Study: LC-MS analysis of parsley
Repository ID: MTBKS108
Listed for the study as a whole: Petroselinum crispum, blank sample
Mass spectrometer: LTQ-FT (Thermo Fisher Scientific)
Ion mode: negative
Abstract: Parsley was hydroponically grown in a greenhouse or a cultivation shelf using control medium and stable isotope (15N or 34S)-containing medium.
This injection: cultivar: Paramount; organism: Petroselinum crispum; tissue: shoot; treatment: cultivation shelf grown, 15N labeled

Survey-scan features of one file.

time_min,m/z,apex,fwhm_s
48.99,368.5192,2.2e4,10
49.02,1108.4078,9.7e4,16
49.02,1360.4340,5.8e4,10
49.02,690.9645,4.1e4,12
49.02,552.7745,3.5e4,26
49.02,713.3960,3.0e4,13
49.02,635.1479,2.4e4,18
49.06,1363.5489,1.1e5,12
49.06,815.2927,5.1e4,19
49.06,729.0976,5.0e4,19
49.06,1277.3750,2.2e4,16
49.06,1362.5567,2.1e4,13
49.09,1331.4239,4.6e4,13
49.09,593.1511,4.6e4,18
49.09,697.2648,2.8e4,15
49.09,1321.3606,2.2e4,20
49.12,565.3228,5.7e4,13
49.12,614.1766,4.1e4,13
49.15,1193.4257,3.4e4,12
49.15,1360.2473,2.8e4,14
49.15,789.6498,2.5e4,32
49.15,1069.3352,2.5e4,15
49.15,1127.4887,2.3e4,14
49.18,597.2110,1.1e5,20
49.18,1125.3682,6.9e4,14
49.18,837.3403,4.5e4,14
49.18,1089.3688,4.1e4,12
49.18,575.1409,3.2e4,15
49.18,1244.3071,2.8e4,17
49.18,515.1490,2.7e4,27
49.18,683.3856,2.2e4,12
49.20,873.3399,8.4e4,12
49.20,455.2134,8.1e4,14
49.20,1191.3075,6.5e4,17
49.20,445.2080,5.9e4,15
49.20,1417.4216,5.6e4,7
49.20,1095.3584,3.7e4,13
49.20,409.2077,3.4e4,10
49.20,822.2183,3.1e4,15
49.20,881.2350,2.7e4,13
49.23,753.3911,7.2e4,17
49.23,511.2396,4.3e4,12
49.23,939.2783,3.4e4,15
49.26,1163.2763,7.4e4,12
49.26,931.2521,4.8e4,17
49.26,765.3546,4.3e4,13
49.26,1133.2652,3.8e4,13
49.26,637.1769,3.4e4,12
49.26,1243.3035,3.2e4,19
49.32,1385.2941,4.8e4,21
49.32,885.3401,2.7e4,17
49.32,754.3943,2.7e4,19
49.32,692.6424,2.7e4,22
49.34,1075.2229,5.0e4,16
49.34,1032.2223,3.8e4,13
49.34,1247.2990,3.0e4,12
49.34,1101.3689,2.6e4,12
49.34,1161.2973,2.6e4,10
49.34,614.1706,2.3e4,14
49.37,1189.2550,3.0e4,16
49.37,587.1407,2.9e4,16
49.37,1471.2928,2.7e4,10
49.37,879.4237,2.6e4,10
49.37,911.3209,2.4e4,16
49.37,1300.2961,2.3e4,47
49.40,1193.3599,8.2e4,11
49.40,453.1039,6.3e4,18
49.40,1103.2178,5.9e4,12
49.40,1137.3698,5.5e4,16
49.40,421.2079,5.2e4,14
49.40,1060.2186,4.8e4,12
49.40,736.1246,2.8e4,14
49.40,678.2575,2.7e4,21
49.40,735.6423,2.5e4,13
49.40,969.3625,2.4e4,14
49.43,459.2235,1.0e5,14
49.43,413.2182,1.0e5,16
49.43,635.2559,5.9e4,17
49.43,915.4243,4.7e4,11
49.43,692.1409,3.9e4,18
49.43,695.2495,3.0e4,20
49.43,695.3488,2.7e4,32
49.43,895.4188,2.2e4,8
49.43,457.2079,2.1e4,20
49.46,651.1559,9.6e4,47
49.46,1107.3579,5.9e4,16
49.46,903.2584,2.5e4,13
49.46,613.2714,2.5e4,20
49.46,1103.2540,2.0e4,22
49.49,483.2086,5.6e4,17
49.49,905.4402,5.1e4,15
49.53,1299.2929,4.4e4,37
49.53,993.2896,3.8e4,13
49.53,625.2715,3.3e4,13
49.56,563.1408,4.7e4,51
49.56,699.1674,2.7e4,17
49.59,607.2034,5.7e4,15
49.59,609.1463,5.2e4,51
49.59,789.2827,4.4e4,15
49.59,841.4080,2.9e4,17
49.62,1127.3850,4.1e4,19
49.62,689.1720,2.4e4,27
49.65,607.3338,9.8e4,19
49.65,933.2680,4.4e4,15
49.65,777.2246,3.0e4,17
49.65,689.3020,2.9e4,13
49.65,639.2297,2.7e4,13
49.68,915.4449,1.0e5,9
49.68,1117.3628,2.4e4,17
49.68,903.3522,2.1e4,9
49.72,489.1978,7.7e4,19
49.75,711.3081,7.6e4,22
49.75,1183.3741,3.4e4,25
49.82,633.1826,2.9e4,22
49.82,605.3180,2.7e4,18
49.82,519.3177,2.2e4,18
49.85,565.3230,8.3e4,16
49.85,481.2292,6.2e4,18
49.88,703.2818,6.2e4,14
49.88,751.3753,3.0e4,22
49.88,827.4280,2.4e4,24
49.88,337.0928,2.3e4,22
49.91,681.3701,1.1e5,36
49.91,653.1716,8.3e4,12
49.91,637.2139,4.5e4,18
49.91,607.1651,2.2e4,16
49.95,419.1924,3.9e4,16
49.98,935.2842,8.1e4,16
49.98,481.1718,7.2e4,17
49.98,1125.2748,6.9e4,14
49.98,421.2079,5.2e4,14
49.98,951.1949,2.4e4,8
50.02,753.3915,1.0e5,22
50.02,575.1410,8.3e4,26
50.02,999.2796,3.8e4,14
50.02,911.2840,2.1e4,14
50.05,1197.2605,9.7e4,24
50.05,899.1905,5.1e4,14
50.05,699.1773,2.9e4,20
50.05,626.1199,2.8e4,20
50.05,459.2238,2.3e4,17
50.05,541.1930,2.2e4,19
50.08,651.1201,1.0e5,22
50.08,975.3166,8.7e4,13
50.08,843.1765,2.4e4,14
50.08,552.7502,2.1e4,26
50.11,1093.2483,4.0e4,16
50.11,842.1738,3.9e4,20
50.11,697.1618,2.5e4,22
50.11,885.1739,2.5e4,18
50.11,1144.2298,2.3e4,11
50.14,1283.2608,8.1e4,16
50.14,739.1884,8.0e4,17
50.14,1035.1653,6.1e4,16
50.14,1294.2612,5.3e4,9
50.14,1081.2475,3.9e4,20
50.14,614.1784,3.1e4,17
50.14,1381.8693,2.6e4,35
50.14,552.7632,2.5e4,17
50.14,311.0562,2.2e4,18
50.14,953.3315,2.0e4,14
50.17,963.3169,3.6e4,16
50.17,793.2567,3.4e4,16
50.17,690.9409,2.7e4,12
50.17,501.1616,2.6e4,20
50.17,1381.8402,2.4e4,25
50.17,1257.2973,2.2e4,14
50.21,481.2294,6.0e4,17
50.21,1223.5215,4.2e4,12
50.21,614.1843,2.9e4,8
50.24,1165.4791,6.9e4,14
50.24,975.2437,5.7e4,18
50.24,1033.2845,3.3e4,12
50.24,999.3378,3.3e4,14
50.24,973.2276,2.1e4,19
50.28,515.1772,5.8e4,14
50.28,447.2236,5.0e4,14
50.28,1203.3646,2.4e4,14
50.31,1107.4361,4.2e4,12
50.31,573.1251,2.7e4,21
50.31,1001.4459,2.3e4,12
50.34,631.2818,4.4e4,12
50.34,957.2316,4.2e4,14
50.34,565.3230,3.2e4,21
50.34,459.1510,2.4e4,18
50.37,705.2035,7.2e4,15
50.37,609.1461,5.0e4,92
50.37,573.2556,3.5e4,15
50.41,459.1872,3.1e4,15
50.44,489.1977,6.7e4,17
50.44,761.2296,5.2e4,13
50.47,539.2345,3.3e4,13
50.53,607.3337,5.8e4,30
50.53,679.3543,4.5e4,19
50.53,1143.3803,4.3e4,15
50.53,627.2504,2.8e4,13
50.53,913.4300,2.6e4,22
50.56,917.4606,7.7e4,13
50.60,941.3303,6.6e4,17
50.60,1129.4937,3.4e4,12
